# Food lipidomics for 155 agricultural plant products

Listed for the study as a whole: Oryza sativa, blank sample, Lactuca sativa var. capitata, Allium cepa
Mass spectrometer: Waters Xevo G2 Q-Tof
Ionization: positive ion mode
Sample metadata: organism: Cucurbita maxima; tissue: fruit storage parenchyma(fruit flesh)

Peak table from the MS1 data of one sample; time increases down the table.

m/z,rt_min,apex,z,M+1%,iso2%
1033.840,9.75,3.0e2,-,-,-
908.855,9.75,3.2e2,-,-,-
756.557,9.75,2.4e2,-,-,-
693.463,9.75,7.1e2,-,-,-
392.287,9.75,5.3e2,-,-,-
948.874,9.75,4.9e2,-,-,-
1032.868,9.75,3.2e2,-,-,-
978.798,9.76,5.1e2,-,-,-
693.438,9.76,4.8e2,-,-,-
689.500,9.76,3.7e2,-,-,-
1063.885,9.76,3.6e2,-,-,-
1020.804,9.76,3.3e2,-,-,-
209.078,9.76,3.3e2,-,-,-
1024.924,9.76,3.5e2,-,-,-
199.171,9.76,3.0e2,-,-,-
908.830,9.77,4.8e2,-,-,-
761.627,9.77,3.4e2,-,-,-
906.823,9.78,5.7e2,-,-,-
945.889,9.78,7.1e2,-,-,-
1079.883,9.78,4.3e2,-,-,-
392.296,9.78,2.9e2,-,-,-
1048.817,9.78,2.8e2,-,-,-
714.499,9.78,4.6e2,-,-,-
964.891,9.78,2.6e2,-,-,-
710.471,9.79,7.9e2,-,-,-
129.098,9.79,2.9e2,-,-,-
1102.901,9.79,2.3e2,-,-,-
129.106,9.79,4.0e2,-,-,-
139.044,9.79,2.9e2,-,-,-
149.931,9.80,1.0e3,-,-,-
1005.832,9.80,7.5e2,-,-,-
1004.806,9.80,4.5e2,-,-,-
712.511,9.80,3.5e2,-,-,-
1075.878,9.80,3.4e2,-,-,-
219.175,9.80,2.7e2,-,-,-
427.379,9.80,2.5e2,-,-,-
1103.897,9.80,2.4e2,-,-,-
983.886,9.81,7.6e2,-,-,-
338.339,9.81,3.4e2,-,-,-
715.436,9.81,3.2e2,-,-,-
762.640,9.81,2.5e2,-,-,-
985.894,9.81,5.1e2,-,-,-
279.159,9.81,5.1e2,-,-,-
716.518,9.81,4.5e2,-,-,-
536.438,9.81,3.6e2,-,-,-
251.127,9.81,2.4e2,-,-,-
1080.928,9.81,2.4e2,-,-,-
397.383,9.82,6.8e2,-,-,-
1016.830,9.82,3.7e2,1,66,-
170.128,9.82,9.7e2,-,-,-
690.507,9.82,7.1e2,-,-,-
986.917,9.82,3.2e2,-,-,-
695.478,9.82,2.3e2,-,-,-
573.481,9.82,6.1e2,-,-,-
574.499,9.82,4.6e2,-,-,-
1023.843,9.82,3.8e2,-,-,-
756.547,9.82,3.1e2,-,-,-
171.149,9.83,5.9e2,-,-,-
1004.829,9.83,9.1e2,-,-,-
712.498,9.83,9.0e2,-,-,-
971.865,9.83,8.6e2,1,30,-
1011.898,9.83,2.5e2,-,-,-
978.779,9.83,2.4e2,-,-,-
1048.857,9.84,5.1e2,-,-,-
713.484,9.84,3.7e2,-,-,-
1032.847,9.84,3.3e2,-,-,-
139.120,9.84,2.8e2,-,-,-
170.124,9.85,9.3e2,-,-,-
791.680,9.85,4.7e2,-,-,-
1017.823,9.85,2.8e2,-,-,-
757.558,9.85,2.4e2,-,-,-
933.857,9.85,6.6e2,-,-,-
695.455,9.85,6.3e2,-,-,-
1051.878,9.85,4.4e2,-,-,-
1031.852,9.85,2.8e2,-,-,-
1020.827,9.85,2.7e2,-,-,-
1103.917,9.86,4.1e2,-,-,-
971.913,9.86,2.9e2,-,-,-
972.884,9.86,5.4e2,-,-,-
790.680,9.86,4.2e2,-,-,-
1022.803,9.87,4.5e2,-,-,-
945.884,9.87,3.2e2,-,-,-
671.467,9.87,2.4e2,-,-,-
934.875,9.88,4.0e2,-,-,-
977.806,9.88,3.8e2,-,-,-
1021.820,9.88,6.1e2,-,-,-
199.169,9.88,3.3e2,-,-,-
711.498,9.88,3.0e2,-,-,-
1103.891,9.88,7.3e2,-,-,-
1006.849,9.88,6.5e2,-,-,-
1004.837,9.88,5.6e2,-,-,-
392.290,9.88,5.3e2,-,-,-
937.811,9.88,2.4e2,-,-,-
1006.833,9.89,6.0e2,-,-,-
1059.866,9.89,3.7e2,-,-,-
1102.910,9.89,3.1e2,-,-,-
756.724,9.89,4.9e2,-,-,-
129.103,9.89,4.3e2,-,-,-
536.432,9.89,3.3e2,-,-,-
1105.932,9.89,2.6e2,-,-,-
714.533,9.89,2.4e2,-,-,-
149.023,9.90,1.0e3,1,10,-
712.489,9.90,6.4e2,-,-,-
695.468,9.90,2.8e2,-,-,-
711.476,9.90,4.6e2,-,-,-
149.924,9.90,4.2e2,-,-,-
973.883,9.90,4.0e2,-,-,-
689.492,9.90,3.9e2,-,-,-
977.771,9.90,3.0e2,-,-,-
759.565,9.91,4.4e2,-,-,-
171.150,9.91,2.5e2,-,-,-
1023.856,9.91,2.5e2,-,-,-
1102.890,9.91,3.4e2,-,-,-
167.034,9.91,5.3e2,-,-,-
1018.824,9.91,4.2e2,-,-,-
803.627,9.91,3.4e2,-,-,-
147.931,9.92,9.0e2,-,-,-
790.671,9.92,5.5e2,1,31,-
1059.896,9.93,7.1e2,-,-,-
1004.813,9.93,6.5e2,-,-,-
1006.813,9.93,6.3e2,-,-,-
790.658,9.93,6.1e2,1,72,-
714.515,9.93,2.8e2,-,-,-
958.884,9.93,6.6e2,1,76,55
338.334,9.93,3.6e2,-,-,-
169.135,9.93,3.4e2,-,-,-
171.141,9.93,3.3e2,-,-,-
758.553,9.93,2.8e2,-,-,-
711.470,9.93,2.8e2,-,-,-
209.088,9.93,2.5e2,-,-,-
1004.793,9.94,4.0e2,-,-,-
1022.822,9.94,3.4e2,-,-,-
712.466,9.94,3.4e2,-,-,-
671.473,9.94,3.0e2,-,-,-
757.726,9.94,2.7e2,-,-,-
1008.864,9.94,2.6e2,-,-,-
1060.896,9.94,5.8e2,-,-,-
713.493,9.94,3.4e2,-,-,-
1005.832,9.95,7.3e2,-,-,-
1050.867,9.95,7.0e2,-,-,-
1105.920,9.95,4.0e2,-,-,-
338.343,9.95,3.9e2,-,-,-
279.157,9.95,3.7e2,-,-,-
695.460,9.95,3.6e2,-,-,-
933.852,9.95,9.0e2,-,-,-
1004.772,9.95,7.3e2,-,-,-
427.371,9.96,4.6e2,-,-,-
762.625,9.96,3.1e2,-,-,-
689.504,9.96,4.8e2,-,-,-
279.162,9.96,4.2e2,-,-,-
1061.867,9.96,3.9e2,-,-,-
959.875,9.96,3.7e2,-,-,-
710.489,9.97,4.4e2,-,-,-
1031.840,9.97,4.0e2,1,93,-
1080.899,9.97,7.4e2,-,-,-
712.503,9.97,5.2e2,-,-,-
759.574,9.97,3.2e2,-,-,-
713.473,9.97,2.9e2,-,-,-
1060.834,9.97,2.6e2,-,-,-
392.295,9.98,5.2e2,-,-,-
1023.798,9.98,2.6e2,-,-,-
997.900,9.98,6.5e2,-,-,-
139.124,9.98,2.9e2,-,-,-
822.633,9.98,2.6e2,-,-,-
536.433,9.99,2.7e2,-,-,-
1050.854,9.99,4.4e2,-,-,-
1037.903,9.99,4.0e2,-,-,-
999.937,9.99,3.4e2,-,-,-
996.888,10.00,1.0e3,-,-,-
1060.888,10.00,6.0e2,1,35,-
1080.876,10.00,5.9e2,-,-,-
958.836,10.00,4.5e2,-,-,-
690.503,10.00,7.5e2,-,-,-
190.964,10.00,6.9e2,-,-,-
791.649,10.00,2.6e2,-,-,-
188.960,10.00,1.1e3,-,-,-
1005.809,10.00,7.9e2,-,-,-
1105.896,10.00,6.5e2,-,-,-
695.461,10.01,3.8e2,-,-,-
199.165,10.01,2.8e2,-,-,-
170.132,10.01,1.1e3,-,-,-
996.899,10.01,8.5e2,-,-,-
689.483,10.01,6.2e2,-,-,-
1050.836,10.01,4.9e2,-,-,-
251.126,10.01,3.0e2,-,-,-
1080.901,10.02,5.9e2,-,-,-
1017.824,10.02,4.3e2,-,-,-
693.472,10.02,2.9e2,-,-,-
821.626,10.02,2.4e2,-,-,-
129.103,10.03,3.4e2,-,-,-
279.157,10.03,3.3e2,-,-,-
427.378,10.03,3.0e2,-,-,-
1058.964,10.03,2.9e2,-,-,-
392.283,10.03,7.1e2,-,-,-
147.930,10.03,6.7e2,-,-,-
1006.807,10.03,6.2e2,-,-,-
167.036,10.03,5.5e2,-,-,-
338.345,10.03,4.7e2,-,-,-
1004.794,10.03,3.9e2,-,-,-
536.424,10.03,3.2e2,-,-,-
169.137,10.03,3.0e2,-,-,-
392.288,10.03,4.8e2,-,-,-
1004.852,10.03,3.9e2,-,-,-
1022.831,10.03,3.1e2,1,38,-
1050.878,10.03,2.7e2,-,-,-
338.326,10.03,2.5e2,-,-,-
671.453,10.03,2.5e2,-,-,-
714.489,10.03,2.3e2,-,-,-
960.769,10.04,5.5e2,-,-,-
1051.835,10.04,3.3e2,-,-,-
1021.811,10.04,2.9e2,-,-,-
228.194,10.04,6.9e2,-,-,-
693.446,10.04,5.8e2,-,-,-
1007.837,10.04,3.1e2,-,-,-
139.126,10.04,3.0e2,-,-,-
715.424,10.04,3.0e2,-,-,-
1076.875,10.05,1.1e3,-,-,-
1059.875,10.05,7.6e2,-,-,-
1105.900,10.05,5.9e2,-,-,-
689.494,10.05,5.0e2,-,-,-
999.912,10.05,3.8e2,-,-,-
734.605,10.05,3.2e2,-,-,-
714.511,10.05,3.2e2,-,-,-
207.163,10.05,2.5e2,-,-,-
149.923,10.05,7.1e2,-,-,-
573.483,10.05,6.1e2,-,-,-
997.853,10.05,4.6e2,-,-,-
910.831,10.05,4.1e2,1,84,-
985.877,10.05,4.1e2,-,-,-
997.900,10.05,3.3e2,-,-,-
188.965,10.06,6.5e2,-,-,-
1017.799,10.06,3.8e2,-,-,-
1022.797,10.06,3.8e2,-,-,-
1000.893,10.06,2.7e2,-,-,-
169.133,10.06,2.6e2,-,-,-
946.891,10.06,5.3e2,-,-,-
1059.995,10.06,4.8e2,-,-,-
1104.909,10.06,7.4e2,-,-,-
1050.853,10.06,6.2e2,-,-,-
1019.834,10.06,4.1e2,-,-,-
171.150,10.06,3.2e2,-,-,-
338.350,10.06,2.6e2,-,-,-
760.608,10.07,3.6e2,-,-,-
1060.020,10.07,3.4e2,-,-,-
920.864,10.07,3.2e2,-,-,-
712.500,10.07,4.9e2,-,-,-
791.675,10.07,4.5e2,-,-,-
1059.895,10.07,3.8e2,-,-,-
999.895,10.07,3.5e2,-,-,-
573.498,10.07,2.7e2,-,-,-
199.173,10.07,2.4e2,-,-,-
777.613,10.08,2.9e2,-,-,-
1058.998,10.08,8.3e2,-,-,-
1007.818,10.08,3.2e2,-,-,-
279.158,10.09,6.6e2,-,-,-
910.862,10.09,2.4e2,-,-,-
671.471,10.09,6.1e2,-,-,-
710.479,10.09,5.0e2,-,-,-
207.160,10.09,4.6e2,-,-,-
167.037,10.09,3.3e2,-,-,-
791.655,10.09,2.4e2,-,-,-
688.480,10.10,9.8e2,-,-,-
958.893,10.10,8.9e2,-,-,-
985.890,10.10,8.4e2,-,-,-
1059.984,10.10,5.5e2,-,-,-
1148.861,10.10,2.5e2,-,-,-
1018.836,10.10,4.8e2,-,-,-
1050.839,10.10,3.4e2,-,-,-
1049.860,10.10,6.2e2,-,-,-
690.504,10.10,6.0e2,-,-,-
171.154,10.10,3.9e2,-,-,-
1104.913,10.10,3.1e2,-,-,-
791.666,10.10,3.0e2,-,-,-
932.765,10.11,4.4e2,-,-,-
1022.820,10.11,2.7e2,-,-,-
689.483,10.11,6.0e2,-,-,-
1058.978,10.11,5.3e2,-,-,-
717.457,10.11,4.4e2,-,-,-
986.895,10.11,2.7e2,-,-,-
733.587,10.12,4.5e2,-,-,-
169.136,10.12,3.1e2,-,-,-
946.865,10.12,1.0e3,1,91,-
1079.886,10.13,7.5e2,-,-,-
987.904,10.13,4.3e2,-,-,-
573.491,10.13,2.6e2,-,-,-
338.338,10.14,4.6e2,-,-,-
149.025,10.14,9.6e2,-,-,-
392.290,10.14,6.5e2,-,-,-
761.584,10.14,2.7e2,-,-,-
712.479,10.15,5.1e2,-,-,-
693.446,10.15,3.5e2,-,-,-
1021.806,10.15,3.1e2,-,-,-
791.645,10.15,2.8e2,-,-,-
988.926,10.15,2.6e2,-,-,-
129.103,10.15,5.0e2,-,-,-
1050.860,10.15,4.4e2,-,-,-
313.272,10.15,3.3e2,-,-,-
209.081,10.15,3.0e2,-,-,-
1049.880,10.16,5.6e2,-,-,-
715.430,10.16,2.4e2,-,-,-
171.139,10.16,2.9e2,-,-,-
909.851,10.16,2.6e2,-,-,-
972.897,10.17,5.4e2,-,-,-
167.034,10.17,4.9e2,-,-,-
690.515,10.17,4.4e2,-,-,-
1104.887,10.17,4.1e2,-,-,-
973.866,10.17,4.0e2,-,-,-
1007.818,10.17,6.6e2,-,-,-
710.466,10.17,6.4e2,-,-,-
1079.891,10.17,4.7e2,-,-,-
1004.816,10.18,8.6e2,-,-,-
778.639,10.18,3.1e2,-,-,-
129.107,10.18,2.3e2,-,-,-
689.506,10.18,3.5e2,-,-,-
933.745,10.18,2.5e2,-,-,-
759.585,10.18,2.4e2,-,-,-
188.961,10.19,9.9e2,-,-,-
1078.908,10.19,7.3e2,-,-,-
908.836,10.19,2.5e2,-,-,-
279.158,10.19,3.4e2,-,-,-
693.432,10.19,3.1e2,-,-,-
167.039,10.19,5.4e2,-,-,-
1049.843,10.19,4.4e2,-,-,-
392.277,10.19,4.0e2,-,-,-
909.869,10.19,3.7e2,-,-,-
1105.911,10.19,3.7e2,-,-,-
573.492,10.20,4.7e2,-,-,-
695.455,10.20,3.2e2,-,-,-
1076.869,10.20,2.4e2,-,-,-
947.879,10.20,2.7e2,-,-,-
972.882,10.21,3.9e2,-,-,-
711.472,10.21,3.2e2,-,-,-
149.935,10.22,8.9e2,-,-,-
1050.860,10.22,3.6e2,-,-,-
987.828,10.22,3.5e2,-,-,-
209.083,10.22,3.5e2,-,-,-
691.506,10.22,3.2e2,-,-,-
950.844,10.22,4.7e2,-,-,-
694.451,10.22,4.3e2,-,-,-
908.861,10.22,3.7e2,-,-,-
695.464,10.22,3.1e2,-,-,-
714.496,10.22,2.7e2,-,-,-
758.569,10.22,2.5e2,-,-,-
338.342,10.23,8.8e2,-,-,-
1021.811,10.23,3.7e2,-,-,-
1011.913,10.23,3.2e2,-,-,-
689.489,10.23,4.8e2,-,-,-
991.846,10.23,3.2e2,-,-,-
149.932,10.24,9.1e2,-,-,-
207.163,10.24,4.0e2,-,-,-
190.959,10.25,9.8e2,-,-,-
1010.920,10.25,5.6e2,-,-,-
934.874,10.25,7.3e2,-,-,-
715.424,10.25,2.8e2,-,-,-
392.286,10.26,5.6e2,-,-,-
950.832,10.26,5.2e2,1,81,-
711.460,10.26,3.5e2,-,-,-
693.450,10.26,3.7e2,-,-,-
973.877,10.26,3.2e2,-,-,-
790.662,10.26,2.8e2,-,-,-
1105.890,10.27,3.4e2,-,-,-
758.551,10.27,3.3e2,-,-,-
1104.936,10.27,2.6e2,-,-,-
1077.852,10.27,5.3e2,-,-,-
171.153,10.27,5.0e2,-,-,-
199.173,10.27,3.8e2,-,-,-
935.891,10.27,3.6e2,-,-,-
671.471,10.27,3.5e2,1,47,-
712.497,10.27,3.2e2,-,-,-
209.085,10.27,3.1e2,-,-,-
691.508,10.27,2.5e2,-,-,-
118.087,10.28,3.2e2,-,-,-
573.487,10.28,3.1e2,-,-,-
392.293,10.29,3.6e2,-,-,-
130.055,10.29,2.7e2,-,-,-
1032.847,10.30,6.6e2,-,-,-
710.479,10.30,5.9e2,1,54,-
1049.823,10.30,3.3e2,-,-,-
695.453,10.30,3.2e2,-,-,-
972.878,10.30,8.4e2,-,-,-
1007.828,10.30,6.0e2,-,-,-
671.462,10.30,3.8e2,-,-,-
338.346,10.30,3.4e2,-,-,-
573.501,10.30,2.8e2,-,-,-
1019.829,10.30,2.8e2,-,-,-
169.133,10.31,6.4e2,-,-,-
693.443,10.31,5.5e2,1,45,-
712.487,10.31,5.1e2,-,-,-
715.432,10.31,3.3e2,-,-,-
427.363,10.31,2.8e2,-,-,-
790.677,10.31,2.7e2,-,-,-
573.477,10.31,3.3e2,-,-,-
1050.874,10.31,2.4e2,-,-,-
279.159,10.32,7.5e2,-,-,-
960.882,10.32,3.1e2,-,-,-
1104.919,10.32,2.9e2,-,-,-
1079.889,10.32,2.9e2,-,-,-
1106.934,10.32,2.6e2,-,-,-
973.900,10.32,7.1e2,-,-,-
998.899,10.32,6.8e2,-,-,-
